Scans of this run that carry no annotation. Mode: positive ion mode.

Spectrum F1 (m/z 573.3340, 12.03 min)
ABUNDANT (>25%): 210.081,215.071,244.174,267.210,281.189,290.305,302.896,305.173,313.160,343.147,389.222,476.333,498.005,513.707,516.343,533.342,559.009,562.819

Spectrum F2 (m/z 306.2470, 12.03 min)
ABUNDANT (>25%): 105.037,150.139,209.108,210.131,219.124,224.130,235.132,251.164,277.190,291.113 | LESS ABUNDANT (5-25%): 177.074,194.088,236.073,237.152,248.151,249.092,250.156,263.177

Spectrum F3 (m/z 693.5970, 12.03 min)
ABUNDANT (>25%): 267.181,297.177,309.271,309.285,309.297,310.288,317.164,329.181,342.142,354.246,354.336,369.353,397.338,433.213,456.701,577.316,607.316,620.336

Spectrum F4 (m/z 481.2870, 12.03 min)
ABUNDANT (>25%): 133.086,173.079,211.074,243.083,281.173,397.191,421.274,441.321 | LESS ABUNDANT (5-25%): 172.074,196.879,200.201,239.148,239.159,242.854,263.164,298.173,341.179,441.064

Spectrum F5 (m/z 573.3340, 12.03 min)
ABUNDANT (>25%): 172.116,273.136,279.179,283.210,286.199,304.196,355.823,366.196,388.201,427.375,430.277,461.251,484.345,489.355,492.245,516.332,534.289,534.369

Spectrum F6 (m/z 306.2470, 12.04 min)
ABUNDANT (>25%): 97.111,149.067,155.089,164.925,169.104,217.106,221.118,223.141,237.953,245.096,249.122,250.152,250.165,251.149,277.087,277.096,278.099,306.249

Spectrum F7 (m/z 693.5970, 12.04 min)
ABUNDANT (>25%): 237.137,309.286,397.343,407.164,664.939 | LESS ABUNDANT (5-25%): 99.080,276.233,279.174,281.197,282.213,309.271,368.203,420.201,422.236,511.702,633.372,635.419,652.349

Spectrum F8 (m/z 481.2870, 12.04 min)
ABUNDANT (>25%): 133.087,150.027,243.090,441.298,481.280 | LESS ABUNDANT (5-25%): 89.061,118.970,155.080,206.765,227.113,283.171,283.181,320.170,365.220,367.275,375.282,379.280,395.183

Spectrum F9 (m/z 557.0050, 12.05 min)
ABUNDANT (>25%): 516.345 | LESS ABUNDANT (5-25%): 517.344,517.364 | LOW ABUNDANCE (<5%): 133.087,270.143,294.185,312.191,313.208,353.202,526.298,538.688

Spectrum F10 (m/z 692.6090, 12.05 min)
ABUNDANT (>25%): 309.280,310.288 | LESS ABUNDANT (5-25%): 82.073,87.041,174.139,283.175,309.298,310.306,325.147,360.214,369.359,513.686,559.019,563.304,609.305,651.349,652.368,675.609

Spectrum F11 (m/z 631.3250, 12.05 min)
ABUNDANT (>25%): 281.194,282.192,631.322 | LESS ABUNDANT (5-25%): 211.106,211.117,212.117,283.170,283.206,295.168,301.189,318.153,318.165,319.155,323.145,336.173,337.249,512.428,595.385

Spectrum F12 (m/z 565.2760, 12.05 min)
ABUNDANT (>25%): 211.113,237.127 | LESS ABUNDANT (5-25%): 197.090,207.096,212.117,228.144,238.126,238.136,253.119,281.161,295.166,314.192,441.794,445.092,480.996,524.331 | LOW ABUNDANCE (<5%): 150.075,441.812

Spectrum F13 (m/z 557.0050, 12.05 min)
ABUNDANT (>25%): 516.345 | LESS ABUNDANT (5-25%): 517.345 | LOW ABUNDANCE (<5%): 89.057,89.063,166.089,188.096,188.109,222.183,289.173,294.179,295.167,299.082,312.202,377.218,494.361,512.361,517.377,538.674

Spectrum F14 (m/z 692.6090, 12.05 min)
ABUNDANT (>25%): 309.272,309.287,692.617 | LESS ABUNDANT (5-25%): 211.112,255.213,274.003,279.179,295.167,493.281,605.893 | LOW ABUNDANCE (<5%): 83.095,298.190,310.299,415.225,424.282,486.455,524.958,627.036

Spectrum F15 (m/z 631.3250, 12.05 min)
ABUNDANT (>25%): 211.111,279.185,281.179,281.192,282.192,315.187,318.156,319.159,323.143,327.143,335.166,336.162,337.170,512.323,590.371,608.377 | LESS ABUNDANT (5-25%): 319.173,337.185

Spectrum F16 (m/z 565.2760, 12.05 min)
ABUNDANT (>25%): 211.106,211.114,237.130,442.801 | LESS ABUNDANT (5-25%): 73.069,211.127,212.119,238.131,251.144,253.124,282.149,296.189,311.175,313.180,314.187,441.807,441.822,525.427

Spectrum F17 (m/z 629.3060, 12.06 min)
ABUNDANT (>25%): 317.152,335.163 | LESS ABUNDANT (5-25%): 281.187,318.159,336.165 | LOW ABUNDANCE (<5%): 176.160,211.108,279.180,285.193,293.155,295.180,307.171,313.174,333.207,335.139,534.727,566.377,599.600

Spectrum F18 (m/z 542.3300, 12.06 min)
ABUNDANT (>25%): 97.104,133.086,134.089,144.075,144.086,188.098,238.060,331.190,421.247,429.275,483.292,487.317,494.785,501.376,525.095,542.338

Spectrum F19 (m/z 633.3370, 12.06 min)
ABUNDANT (>25%): 633.328 | LESS ABUNDANT (5-25%): 211.116,282.193,297.192,605.424 | LOW ABUNDANCE (<5%): 117.093,241.079,258.017,273.132,281.192,337.174,352.173,363.156,454.304,475.799,505.286,510.949,533.300

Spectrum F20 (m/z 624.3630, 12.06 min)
ABUNDANT (>25%): 211.113,313.181,313.195,314.182,624.365 | LESS ABUNDANT (5-25%): 211.104,279.167,281.191,283.263,291.150,297.187,337.212,341.206,398.652,584.460,606.486,607.329,607.352

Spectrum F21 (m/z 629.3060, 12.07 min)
ABUNDANT (>25%): 317.151,335.162 | LESS ABUNDANT (5-25%): 281.188,318.154,318.168,336.168 | LOW ABUNDANCE (<5%): 227.110,238.143,249.128,281.199,318.146,319.077,329.200,344.157,514.671,535.323,614.353

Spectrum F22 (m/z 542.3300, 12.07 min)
ABUNDANT (>25%): 89.061,117.094,124.083,133.090,144.081,146.098,189.092,232.129,254.823,278.138,374.157,443.321,501.377,502.395,523.663,536.641,542.333 | LESS ABUNDANT (5-25%): 323.205

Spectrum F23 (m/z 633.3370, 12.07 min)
ABUNDANT (>25%): 633.339 | LESS ABUNDANT (5-25%): 281.189,281.202,568.630,606.728 | LOW ABUNDANCE (<5%): 81.067,140.069,212.094,222.159,278.997,280.157,282.187,324.157,335.210,430.515,524.582,572.305,605.390

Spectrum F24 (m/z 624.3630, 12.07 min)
ABUNDANT (>25%): 313.181,313.200,624.371 | LESS ABUNDANT (5-25%): 117.090,172.107,175.138,211.103,211.113,239.134,253.122,254.126,281.185,297.185,344.176,399.186,469.363,583.389,583.420

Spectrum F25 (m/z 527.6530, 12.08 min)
ABUNDANT (>25%): 133.080,133.091,177.122,188.105,210.114,289.168,377.213,399.310,463.757,481.277

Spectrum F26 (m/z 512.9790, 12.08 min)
ABUNDANT (>25%): 89.061,102.065,134.088,139.113,177.114,185.129,212.077,285.191,313.301,362.873,419.234,468.370,473.215,473.328,509.004

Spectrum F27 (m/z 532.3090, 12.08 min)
ABUNDANT (>25%): 67.059,109.097,142.032,157.102,173.154,175.089,237.125,256.209,269.139,311.157,319.174,336.182,366.893,369.317,410.140,450.234,471.357,492.314

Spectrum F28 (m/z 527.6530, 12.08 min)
ABUNDANT (>25%): 89.063,133.084,188.102,210.114,289.159 | LESS ABUNDANT (5-25%): 133.094,166.090,177.108,177.119,283.029,377.221,449.749,516.300

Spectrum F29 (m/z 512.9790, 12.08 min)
ABUNDANT (>25%): 81.033,89.062,133.086,135.117,228.200,345.270,415.264,419.723

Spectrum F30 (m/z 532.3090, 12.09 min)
ABUNDANT (>25%): 175.093,175.135,210.148,237.128,266.179,335.158,335.219,360.687,375.201,400.319,417.164,441.217,448.214,452.274,490.303,492.279,492.353,514.657

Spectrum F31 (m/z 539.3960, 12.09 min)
ABUNDANT (>25%): 295.169 | LESS ABUNDANT (5-25%): 227.107,296.172 | LOW ABUNDANCE (<5%): 89.061,133.095,144.081,226.089,226.097,228.122,239.102,239.112,267.136,467.325,499.379,500.373,525.300,539.397

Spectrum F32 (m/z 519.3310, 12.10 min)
ABUNDANT (>25%): 71.089,144.073,183.135,196.860,214.155,222.147,250.102,276.794,278.137,296.197,322.179,421.240,449.388,455.827,497.982,501.418,502.306,502.346

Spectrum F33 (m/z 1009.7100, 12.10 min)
ABUNDANT (>25%): 516.346,517.352 | LESS ABUNDANT (5-25%): 1009.695 | LOW ABUNDANCE (<5%): 342.279,518.373,532.928,535.312,730.283

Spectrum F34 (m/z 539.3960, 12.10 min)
ABUNDANT (>25%): 295.170 | LESS ABUNDANT (5-25%): 227.107,296.174 | LOW ABUNDANCE (<5%): 89.059,133.087,177.110,211.115,228.112,238.136,267.136,267.152,320.043,327.202,425.285,457.300,499.368,500.370,539.395

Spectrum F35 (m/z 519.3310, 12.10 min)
ABUNDANT (>25%): 133.087,162.041,281.193,339.238,362.196,499.992,519.335 | LESS ABUNDANT (5-25%): 85.033,114.091,117.069,187.038,198.868,233.183,435.284,461.263,479.305,490.830,500.326

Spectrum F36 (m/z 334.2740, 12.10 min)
ABUNDANT (>25%): 121.107,123.111,136.124,153.118,163.057,163.155,165.035,191.139,197.088,209.191,221.180,228.154,238.092,238.157,250.213,276.261,320.113,320.147

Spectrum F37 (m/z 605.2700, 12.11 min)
ABUNDANT (>25%): 278.191,392.256 | LESS ABUNDANT (5-25%): 275.974,295.174,327.140,583.874 | LOW ABUNDANCE (<5%): 297.188,327.158,577.717

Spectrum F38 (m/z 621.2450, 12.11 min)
ABUNDANT (>25%): 191.131,211.120,212.070,214.778,227.141,258.745,279.108,283.169,343.154,365.135,423.258,448.261,520.973,575.412,580.235 | LESS ABUNDANT (5-25%): 171.120,196.868,340.151

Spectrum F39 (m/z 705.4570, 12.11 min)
ABUNDANT (>25%): 144.073,243.104,625.338,672.449,705.455 | LESS ABUNDANT (5-25%): 90.065,123.941,133.084,158.104,232.138,266.174,420.159,505.331,564.501,568.836,665.333,672.920,672.943

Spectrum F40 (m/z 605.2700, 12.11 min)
ABUNDANT (>25%): 278.191,392.249,392.269 | LESS ABUNDANT (5-25%): 195.105,295.171,296.187,327.147 | LOW ABUNDANCE (<5%): 296.169,565.305

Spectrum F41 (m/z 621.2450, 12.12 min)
ABUNDANT (>25%): 117.074,167.118,184.084,210.110,253.138,313.186,316.236,327.216,339.160,367.189,440.297,494.299,508.324,511.558,558.342,582.031,589.295,603.436

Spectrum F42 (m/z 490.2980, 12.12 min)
ABUNDANT (>25%): 107.083,133.085,171.077,289.072,315.275 | LESS ABUNDANT (5-25%): 88.114,107.972,267.181,291.147,295.182,308.076,314.203,317.215,335.150,394.857,449.278,451.333,459.331

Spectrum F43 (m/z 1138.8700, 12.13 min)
ABUNDANT (>25%): 1138.878 | LESS ABUNDANT (5-25%): 99.081,117.100,175.130,233.176,349.254,407.308,518.031,639.471,670.541,694.957,834.432,1035.290,1075.156,1090.105,1121.783,1121.830,1122.847

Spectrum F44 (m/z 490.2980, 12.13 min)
ABUNDANT (>25%): 189.164,217.028,227.106,265.141,290.183,342.768,389.228,449.214,449.238,450.220,458.317,473.258 | LESS ABUNDANT (5-25%): 222.139,225.885,247.145,449.276,457.307,458.339

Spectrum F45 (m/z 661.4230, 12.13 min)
ABUNDANT (>25%): 137.061,144.076,166.084,166.098,211.116,227.106,254.208,269.225,270.094,281.193,313.172,313.194,348.170,351.170,617.312,618.336,621.341,621.373

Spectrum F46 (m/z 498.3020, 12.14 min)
ABUNDANT (>25%): 73.069,89.068,109.964,115.070,185.116,194.161,200.205,205.048,211.119,253.200,256.268,415.065,422.853,457.320,463.339,467.310,493.755,498.308

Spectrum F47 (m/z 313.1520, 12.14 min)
ABUNDANT (>25%): 211.118,227.105,243.100 | LESS ABUNDANT (5-25%): 143.051,147.090,185.067,189.090,199.114,200.151,203.112,211.109,223.109,228.119,239.106,254.169,267.184,296.212,313.154

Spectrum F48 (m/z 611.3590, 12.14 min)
ABUNDANT (>25%): 297.183,297.196,298.190,583.393,583.883 | LESS ABUNDANT (5-25%): 203.110,218.104,227.106,237.136,279.187,309.196,320.194,435.209,461.294,543.360,577.371,583.746,603.752

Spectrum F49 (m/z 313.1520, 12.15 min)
ABUNDANT (>25%): 171.084,189.096,197.098,227.107,243.103,251.150 | LESS ABUNDANT (5-25%): 135.092,142.082,190.098,197.088,223.116,225.136,227.118,232.142,239.111,244.109,283.203,285.187

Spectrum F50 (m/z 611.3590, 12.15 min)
ABUNDANT (>25%): 297.187,611.367 | LESS ABUNDANT (5-25%): 89.062,210.109,279.178,282.198,298.195,298.204,299.211,583.388,596.893 | LOW ABUNDANCE (<5%): 127.118,211.108,280.187,368.243,378.214,571.381,584.426

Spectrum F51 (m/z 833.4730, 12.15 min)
ABUNDANT (>25%): 833.470 | LESS ABUNDANT (5-25%): 281.062,355.074,356.076,430.081,431.081,505.102,599.244,650.418 | LOW ABUNDANCE (<5%): 269.197,335.166,372.103,413.214,471.796,570.591,649.295,672.921,797.423

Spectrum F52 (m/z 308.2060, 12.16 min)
ABUNDANT (>25%): 133.108,136.079,163.036,168.085,175.085,196.116,203.069,210.127,221.115,223.115,223.135,224.056,225.096,235.113,236.142,236.150,250.160,265.155

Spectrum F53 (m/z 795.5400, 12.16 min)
ABUNDANT (>25%): 795.534 | LESS ABUNDANT (5-25%): 403.474,650.419 | LOW ABUNDANCE (<5%): 268.885,283.187,337.149,337.231,351.164,365.914,405.178,421.067,513.254,579.252,584.393,631.371,685.168,694.941,717.903

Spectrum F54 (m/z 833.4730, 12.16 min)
ABUNDANT (>25%): 833.470 | LESS ABUNDANT (5-25%): 355.068 | LOW ABUNDANCE (<5%): 221.088,242.198,281.057,282.048,326.967,335.155,356.080,357.065,503.116,545.261,603.275,629.421,633.251,668.445,690.858,776.490

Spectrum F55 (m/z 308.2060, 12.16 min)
ABUNDANT (>25%): 80.977,93.072,98.986,123.121,132.046,151.099,154.992,168.081,182.097,183.002,191.100,196.117,208.118,218.100,234.746,237.168,265.252,266.130

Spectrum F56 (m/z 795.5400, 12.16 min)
ABUNDANT (>25%): 795.544 | LOW ABUNDANCE (<5%): 145.123,312.152,335.175,365.124,373.232,467.312,516.317,550.358,573.228,628.905,650.423,650.925,651.435,689.854,708.964,753.506,764.389

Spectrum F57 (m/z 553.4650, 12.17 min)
ABUNDANT (>25%): 154.120,172.134 | LESS ABUNDANT (5-25%): 173.139 | LOW ABUNDANCE (<5%): 109.099,109.106,137.098,139.074,154.133,155.122,155.129,183.181,216.108,451.003,473.237,535.370,539.348,545.789,553.472

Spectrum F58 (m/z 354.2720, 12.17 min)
ABUNDANT (>25%): 154.120,172.133,354.274 | LESS ABUNDANT (5-25%): 83.088,123.042,137.102,138.136,154.128,172.123,193.201,207.214,254.865,281.026,295.161,312.190,327.171,327.229,337.222

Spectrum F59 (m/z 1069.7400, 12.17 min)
ABUNDANT (>25%): 282.199,300.203,518.368,531.964,567.291,575.479,601.353,628.885,629.397,650.413,659.421,900.896,920.470,956.860,957.729,980.261,1006.598,1021.446

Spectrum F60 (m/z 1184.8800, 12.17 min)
ABUNDANT (>25%): 1184.883 | LESS ABUNDANT (5-25%): 177.109,282.751,552.177,665.529,1128.486,1134.231,1167.833,1168.828 | LOW ABUNDANCE (<5%): 89.058,477.141,617.336,628.928,635.311,635.355,652.281,1117.714,1168.709

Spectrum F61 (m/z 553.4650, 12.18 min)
ABUNDANT (>25%): 154.122,172.135 | LESS ABUNDANT (5-25%): 173.136 | LOW ABUNDANCE (<5%): 109.102,115.078,123.114,136.107,155.128,165.089,183.182,194.122,283.213,297.170,345.284,367.192,380.249,517.397,528.676

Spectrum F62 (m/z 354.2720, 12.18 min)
ABUNDANT (>25%): 96.090,154.121,154.130,155.115,155.131,161.142,172.130,215.094,254.116,254.878,255.882,257.273,286.229,313.153,354.268 | LESS ABUNDANT (5-25%): 103.073,123.120,145.948

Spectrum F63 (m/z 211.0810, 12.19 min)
ABUNDANT (>25%): 153.071,168.094,196.090 | LESS ABUNDANT (5-25%): 154.079,155.089,167.091,169.101,178.089,183.083 | LOW ABUNDANCE (<5%): 115.054,142.086,167.083,168.052,168.111,169.092,181.064,193.110,195.088

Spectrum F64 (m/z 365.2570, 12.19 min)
ABUNDANT (>25%): 87.080,91.051,105.071,114.074,149.140,178.066,183.090,216.815,230.185,235.147,262.080,273.253,284.192,284.204,285.102 | LESS ABUNDANT (5-25%): 169.047,309.181,309.231

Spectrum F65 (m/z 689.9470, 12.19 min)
ABUNDANT (>25%): 79.059,175.147,250.151,269.139,271.178,290.230,313.326,325.140,327.233,423.195,450.293,549.477,549.505,584.888,628.391,633.339,644.875,656.445

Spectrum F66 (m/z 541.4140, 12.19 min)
ABUNDANT (>25%): 297.186 | LESS ABUNDANT (5-25%): 298.191

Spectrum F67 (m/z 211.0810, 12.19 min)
ABUNDANT (>25%): 168.093,196.090 | LESS ABUNDANT (5-25%): 128.061,142.081,152.062,153.066,153.075,154.072,155.087,167.085,168.100,178.085,179.087,193.104,195.079,197.092 | LOW ABUNDANCE (<5%): 169.103,195.092

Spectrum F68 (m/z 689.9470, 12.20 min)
ABUNDANT (>25%): 87.084,131.075,175.132,186.121,217.106,233.182,239.230,317.214,416.330,425.298,549.471,549.494,575.507,584.364,606.887,643.873,645.273,657.434

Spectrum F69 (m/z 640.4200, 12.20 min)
ABUNDANT (>25%): 281.192,315.195 | LESS ABUNDANT (5-25%): 211.112,211.123,229.120,229.128,282.189,282.201,297.185,606.904 | LOW ABUNDANCE (<5%): 229.101,230.128,279.175,297.201,584.369,606.388,607.398,640.424

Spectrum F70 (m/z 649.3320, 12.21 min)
ABUNDANT (>25%): 281.193,649.331 | LESS ABUNDANT (5-25%): 201.107,211.116,273.119,321.187,335.161,353.180,461.289,562.371,584.361,604.420,605.366,606.371,606.402,606.890,607.902,609.393

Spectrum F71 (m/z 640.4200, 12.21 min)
ABUNDANT (>25%): 281.190,315.198 | LESS ABUNDANT (5-25%): 211.108,211.119,229.125,229.137,282.193,297.185,606.889 | LOW ABUNDANCE (<5%): 225.130,230.128,279.166,279.177,299.201,316.192,316.205,358.358,606.415

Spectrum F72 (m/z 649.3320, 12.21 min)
ABUNDANT (>25%): 281.194,297.193,562.366,605.361,606.891,633.266 | LESS ABUNDANT (5-25%): 151.101,308.131,364.181,413.296,526.825,562.867,584.378,608.280,608.368,630.744,631.074,631.406

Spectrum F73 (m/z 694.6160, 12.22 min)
ABUNDANT (>25%): 281.192,309.275,309.290,311.298,315.198 | LESS ABUNDANT (5-25%): 117.088,211.107,211.117,237.126,282.201,310.301,311.284,312.293,316.203,555.213,563.894,585.111,653.340

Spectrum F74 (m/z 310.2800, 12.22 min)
ABUNDANT (>25%): 59.987,81.068,112.088,121.103,142.121,169.168,185.097,185.116,197.093,199.140,239.137,241.093,252.271,253.112,263.139,265.112,266.114,267.193

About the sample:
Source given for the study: cover crops
Preparation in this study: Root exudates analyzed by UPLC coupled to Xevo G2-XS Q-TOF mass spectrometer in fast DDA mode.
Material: root exudate
Project: CoverCrop RootExudates LCMS/MS DDA
Keywords: cover crops
Accession: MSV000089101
